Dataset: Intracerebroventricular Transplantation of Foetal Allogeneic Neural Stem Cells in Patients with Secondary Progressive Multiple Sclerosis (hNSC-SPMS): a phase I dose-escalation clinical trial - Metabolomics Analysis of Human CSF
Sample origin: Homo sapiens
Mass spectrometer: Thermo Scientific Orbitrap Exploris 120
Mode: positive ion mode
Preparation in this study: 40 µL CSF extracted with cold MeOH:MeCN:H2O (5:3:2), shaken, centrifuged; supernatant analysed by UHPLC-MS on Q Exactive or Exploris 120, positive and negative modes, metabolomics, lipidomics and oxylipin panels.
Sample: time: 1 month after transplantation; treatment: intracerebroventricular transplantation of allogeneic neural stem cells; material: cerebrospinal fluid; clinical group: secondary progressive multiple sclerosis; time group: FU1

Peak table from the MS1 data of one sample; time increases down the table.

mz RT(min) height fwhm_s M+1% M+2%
407.848 2.21 5.5e4 1 - -
355.284 2.21 5.5e4 1 - -
761.589 2.21 4.2e4 3 - -
221.100 2.21 4.1e4 2 - -
786.183 2.21 4.0e4 4 - -
383.259 2.21 3.7e4 2 - -
101.108 2.21 3.7e4 4 - -
924.271 2.22 6.3e5 4 78 72
508.857 2.22 4.9e4 5 - -
294.866 2.22 4.8e4 4 - -
422.882 2.22 4.3e4 5 - -
284.910 2.22 3.9e4 11 - -
188.092 2.22 6.1e5 1 7 7
167.055 2.22 2.0e5 2 - -
149.045 2.22 1.5e5 1 - -
785.147 2.22 1.1e5 5 68 -
710.149 2.22 1.1e5 4 45 -
201.185 2.22 9.7e4 1 - -
90.008 2.22 6.9e4 1 - -
189.092 2.22 6.9e4 1 - -
89.009 2.22 4.2e4 4 - -
269.173 2.22 3.9e4 2 - -
179.107 2.23 2.1e5 1 - -
305.172 2.23 1.8e5 1 - -
137.133 2.23 1.5e5 1 - -
172.956 2.23 5.8e4 6 - -
945.200 2.23 5.0e4 5 89 79
196.170 2.23 3.8e4 1 - -
323.147 2.24 2.8e5 2 16 -
99.014 2.24 1.2e5 2 - -
440.869 2.24 1.0e5 5 - -
411.272 2.24 8.4e4 3 - -
333.065 2.24 7.1e4 1 - -
371.277 2.24 4.8e4 2 - -
798.163 2.24 4.0e4 3 - -
451.209 2.24 3.8e5 1 30 -
369.261 2.24 2.9e5 2 18 -
435.178 2.24 2.0e5 1 - -
423.199 2.24 1.8e5 2 - -
329.269 2.24 1.3e5 2 - -
610.185 2.24 9.6e4 4 56 34
446.254 2.24 7.7e4 1 - -
429.227 2.24 5.9e4 1 - -
360.215 2.24 4.2e4 2 - -
212.201 2.25 3.6e5 1 - -
503.087 2.25 7.4e4 3 31 -
407.183 2.25 6.7e5 1 24 -
85.076 2.25 4.8e5 2 - -
113.071 2.25 4.4e5 1 - -
402.228 2.25 2.2e5 1 - -
385.201 2.25 2.0e5 1 - -
87.092 2.25 1.4e5 1 - -
126.103 2.25 1.1e5 2 - -
111.092 2.25 7.2e4 2 - -
153.114 2.25 5.2e4 2 - -
112.087 2.25 4.2e4 2 - -
94.045 2.25 3.8e4 7 - -
124.087 2.25 3.3e5 1 - -
83.060 2.25 3.0e5 1 - -
281.138 2.25 2.6e5 1 - -
99.056 2.25 2.0e5 2 - -
243.084 2.25 7.2e4 2 - -
235.133 2.26 2.2e5 1 - -
159.969 2.26 1.8e5 4 - -
505.087 2.26 1.5e5 3 35 21
299.062 2.26 6.5e5 1 - -
257.115 2.26 3.6e5 1 - -
135.003 2.26 3.3e5 1 - -
281.051 2.26 3.0e5 1 - -
369.012 2.26 1.7e5 1 - -
300.061 2.26 9.7e4 1 - -
186.981 2.26 9.4e4 5 - -
300.078 2.26 9.1e4 2 - -
338.109 2.26 8.6e4 1 - -
339.154 2.26 8.5e4 1 - -
288.253 2.26 8.4e4 1 - -
181.988 2.26 8.3e4 2 - -
80.948 2.26 7.5e4 1 - -
138.995 2.26 6.9e4 2 - -
410.039 2.26 6.7e4 1 - -
183.986 2.26 6.1e4 2 - -
207.032 2.26 5.7e4 1 - -
200.000 2.26 5.3e4 1 - -
132.987 2.26 4.8e4 3 - -
338.074 2.27 2.8e5 1 9 -
339.072 2.27 2.4e5 1 - -
322.078 2.27 2.3e5 1 - -
180.990 2.27 1.7e5 2 - -
390.994 2.27 1.6e5 1 - -
332.120 2.27 1.4e5 1 - -
315.093 2.27 1.3e5 1 - -
329.230 2.27 1.2e5 2 - -
264.090 2.27 1.2e5 1 - -
248.059 2.27 1.1e5 2 - -
410.016 2.27 8.6e4 1 - -
301.059 2.27 8.3e4 1 - -
458.982 2.27 7.6e4 1 - -
139.963 2.27 5.3e4 2 - -
282.050 2.27 4.8e4 2 - -
835.667 2.27 4.7e4 4 - -
